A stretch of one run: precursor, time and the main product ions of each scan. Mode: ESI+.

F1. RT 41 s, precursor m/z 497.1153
**S (>40%)** 136.0609
**M (10-40%)** 177.0311; 261.1254; 348.0703; 437.1544
**W (<10%)** 130.0506; 137.0645; 142.0860; 231.0455; 293.1027; 334.1194; 335.0890; 428.0376; 438.1514

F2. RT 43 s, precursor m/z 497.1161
**S (>40%)** 136.0610
**M (10-40%)** 130.0482; 177.0327; 348.0708; 428.0367; 437.1530
**W (<10%)** 137.0633; 142.0861; 184.0962; 231.0422; 261.1262; 292.0882; 293.0967; 438.1536

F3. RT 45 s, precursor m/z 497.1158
**S (>40%)** 136.0610
**M (10-40%)** 177.0320; 261.1262; 293.0988; 348.0700; 437.1511
**W (<10%)** 130.0486; 137.0643; 159.0580; 184.0949; 231.0427; 335.0850; 428.0362; 438.1541

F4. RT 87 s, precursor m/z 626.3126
**S (>40%)** 623.0316
**M (10-40%)** 541.0080; 624.0338
**W (<10%)** 478.9942; 559.0179; 622.0286

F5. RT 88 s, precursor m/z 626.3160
**S (>40%)** 623.0329
**M (10-40%)** 541.0131; 624.0358
**W (<10%)** 478.9938; 540.0070; 559.0185; 622.0282

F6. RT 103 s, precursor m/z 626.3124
**S (>40%)** 623.0312
**M (10-40%)** 541.0098; 624.0316
**W (<10%)** 274.1404; 478.9921; 540.0067; 559.0189; 622.0266; 626.3152

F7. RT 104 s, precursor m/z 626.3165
**S (>40%)** 623.0323
**M (10-40%)** 541.0098; 624.0356
**W (<10%)** 274.1391; 478.9919; 542.0121; 559.0188; 622.0317; 626.3112

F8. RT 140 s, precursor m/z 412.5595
**S (>40%)** 136.0614
**M (10-40%)** 137.0628; 335.0658; 397.0236
**W (<10%)** 119.0342; 136.9322; 162.0405; 190.9657; 299.0463; 359.0658

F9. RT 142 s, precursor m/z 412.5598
**S (>40%)** 136.0615
**M (10-40%)** 335.0654; 397.0228
**W (<10%)** 137.0659; 154.9431; 172.9533; 196.9478; 243.1080; 317.0548; 341.0589; 359.0663; 379.0099

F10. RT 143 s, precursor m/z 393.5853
**S (>40%)** 136.0610
**M (10-40%)** 243.0876
**W (<10%)** 137.0632; 172.0869; 178.0717; 216.0767; 232.0835; 244.0916; 323.1164; 334.0967; 341.1233; 359.1350

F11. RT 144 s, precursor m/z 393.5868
**S (>40%)** 136.0611
**M (10-40%)** 243.0878; 341.1249
**W (<10%)** 137.0624; 172.0864; 178.0727; 198.1013; 216.0780; 232.0819; 334.0959; 359.1323

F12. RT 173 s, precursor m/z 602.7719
**S (>40%)** 129.1013
**M (10-40%)** 84.0806; 110.0705; 136.0741; 225.0970; 270.1192; 353.1810; 357.1506; 371.1915; 428.1906; 602.7722
**W (<10%)** 130.1044; 159.0915; 240.1340

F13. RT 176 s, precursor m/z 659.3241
**S (>40%)** 230.1126
**M (10-40%)** 213.0862; 231.1141
**W (<10%)** 70.0663; 84.0810; 133.0607; 136.0757; 169.0941; 199.0720; 259.1020; 388.1461; 398.2060; 459.1812; 630.3586

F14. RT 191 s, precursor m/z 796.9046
**S (>40%)** 505.2745; 796.9042
**M (10-40%)** 129.1012; 212.1018; 259.1021; 294.1802; 388.1450; 459.1820; 506.2787; 673.3638
**W (<10%)** 147.1121; 256.0919; 674.3683; 700.3608

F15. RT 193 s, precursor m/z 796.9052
**S (>40%)** 129.1008; 505.2753; 796.9039
**M (10-40%)** 212.1017; 294.1815; 388.1464; 459.1805; 673.3600; 700.3517; 795.3639
**W (<10%)** 120.0809; 256.0881; 259.1056; 359.1709

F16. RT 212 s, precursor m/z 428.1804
**S (>40%)** 428.1803
**M (10-40%)** 410.1802
**W (<10%)** 120.0800; 398.1737; 412.1653

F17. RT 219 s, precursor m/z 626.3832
**S (>40%)** 623.0284
**M (10-40%)** 541.0084; 624.0295
**W (<10%)** 325.1859; 559.0174; 622.0287

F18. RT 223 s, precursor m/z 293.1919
**S (>40%)** 212.0941; 230.1046; 248.1154
**M (10-40%)** 72.0798; 249.1161
**W (<10%)** 149.0110; 157.0505; 193.0731; 193.1205; 194.0816; 202.1259; 207.0899; 231.1089; 257.1182

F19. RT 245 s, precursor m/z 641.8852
**S (>40%)** 554.2412
**M (10-40%)** 123.0543; 143.1161; 186.0845; 202.0814; 260.1945; 280.1658; 287.1691; 298.1742; 411.2539; 536.2279; 555.2412; 572.2505; 573.3885

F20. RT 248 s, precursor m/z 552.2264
**S (>40%)** 552.2269
**M (10-40%)** 120.0776
**W (<10%)** 148.0006; 162.0187; 518.2617; 534.2122; 536.2426

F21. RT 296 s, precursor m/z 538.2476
**S (>40%)** 538.2448
**M (10-40%)** 520.2361
**W (<10%)** 502.2283; 503.2340; 521.2510

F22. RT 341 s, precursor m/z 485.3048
**S (>40%)** 485.3049
**M (10-40%)** 483.2895

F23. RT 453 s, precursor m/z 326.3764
**S (>40%)** 326.3767
**M (10-40%)** 186.2192

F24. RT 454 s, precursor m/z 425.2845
**S (>40%)** 425.2845
**W (<10%)** 281.1370; 337.2010; 339.2213; 355.2124; 357.2355; 365.1869; 423.3050

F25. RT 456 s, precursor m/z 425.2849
**S (>40%)** 425.2856
**M (10-40%)** 223.0464; 355.2119; 423.3137
**W (<10%)** 239.0394; 313.2713; 357.2284; 423.2878

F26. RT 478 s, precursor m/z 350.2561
**S (>40%)** 313.2012; 331.2135
**M (10-40%)** 95.0853; 112.0260; 131.0013; 149.0116; 167.0210; 223.0453; 295.1921; 313.2710; 332.2185
**W (<10%)** 231.1414; 239.2345; 314.2092

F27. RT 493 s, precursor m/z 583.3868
**S (>40%)** 583.3879
**M (10-40%)** 325.2122; 459.2079
**W (<10%)** 326.2136; 417.2167; 417.7229; 485.2249

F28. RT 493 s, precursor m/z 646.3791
**S (>40%)** 217.1206; 261.1462; 325.2143
**M (10-40%)** 161.0590; 218.1243; 326.2182
**W (<10%)** 175.1107; 177.0896; 205.0853; 262.1502; 269.1523; 327.2206; 367.2251; 391.2238

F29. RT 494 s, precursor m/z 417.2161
**S (>40%)** 325.2150
**M (10-40%)** 326.2147
**W (<10%)** 98.9732; 327.2115; 414.4167; 415.2185

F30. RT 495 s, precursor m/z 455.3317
**S (>40%)** 455.3316
**M (10-40%)** 453.3152

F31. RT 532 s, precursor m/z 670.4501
**S (>40%)** 670.4526
**W (<10%)** 191.0984; 389.2507; 447.2939

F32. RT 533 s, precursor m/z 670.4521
**S (>40%)** 670.4497
**W (<10%)** 283.2651

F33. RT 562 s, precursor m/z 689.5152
**S (>40%)** 689.5146
**W (<10%)** 689.2172

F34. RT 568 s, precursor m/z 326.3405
**S (>40%)** 326.3401
**W (<10%)** 88.0769; 102.0910; 116.1040; 116.9704; 148.9602; 210.8849; 220.8702; 222.8611; 233.8957; 238.8823; 243.8867; 251.9054; 261.8929

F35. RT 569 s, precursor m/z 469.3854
**S (>40%)** 469.3838
**M (10-40%)** 466.5323
**W (<10%)** 467.5392; 467.8424

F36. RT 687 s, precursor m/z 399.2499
**S (>40%)** 262.0488; 352.6771; 353.1796
**M (10-40%)** 115.9643; 147.1152; 191.1425; 222.0176; 264.0434; 271.1095; 278.0792; 291.0732; 344.6639; 353.6759
**W (<10%)** 263.0579

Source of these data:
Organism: Mus musculus
Instrument: impact
Preparation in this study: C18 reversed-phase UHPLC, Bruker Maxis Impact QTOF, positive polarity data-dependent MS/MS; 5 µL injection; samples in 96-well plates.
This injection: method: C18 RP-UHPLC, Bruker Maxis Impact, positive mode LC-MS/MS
